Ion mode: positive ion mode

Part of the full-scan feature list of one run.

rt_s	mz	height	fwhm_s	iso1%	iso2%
858	617.429	6.6e1	3	-	-
858	987.529	3.5e1	4	-	-
858	536.189	3.1e1	5	-	-
858	483.265	9.2e1	3	-	-
858	579.210	3.1e1	5	-	-
858	115.965	2.9e1	10	-	-
858	672.419	2.4e1	3	-	-
859	243.889	3.8e1	4	-	-
860	337.272	6.4e1	4	-	-
860	546.484	2.7e1	6	-	-
860	582.579	2.5e1	5	-	-
860	142.988	2.3e1	4	-	-
860	520.472	2.3e1	4	-	-
860	564.526	2.0e1	4	-	-
860	656.598	1.2e1	6	-	-
861	594.591	2.6e1	6	-	-
861	568.632	1.6e1	4	-	-
862	966.520	3.3e1	5	-	-
862	302.978	8.6e1	3	-	-
862	112.518	4.1e1	11	-	-
862	137.969	2.1e1	3	-	-
862	433.234	1.0e1	4	-	-
863	184.990	8.0e1	5	-	-
863	143.968	6.5e1	3	-	-
863	110.019	3.3e1	31	-	-
863	650.657	1.2e1	6	-	-
863	506.262	1.1e2	7	-	-
863	141.983	6.7e1	2	-	-
863	100.509	6.5e1	5	-	-
863	487.353	3.1e1	3	-	-
864	113.013	3.4e1	10	-	-
864	417.240	2.7e1	6	-	-
864	337.278	4.8e1	5	-	-
864	165.990	2.8e1	6	-	-
864	454.443	2.6e1	8	-	-
864	536.210	2.5e1	7	-	-
864	523.500	1.2e1	4	-	-
865	583.606	1.0e1	5	-	-
865	532.468	3.8e1	8	-	-
865	588.548	1.9e1	3	-	-
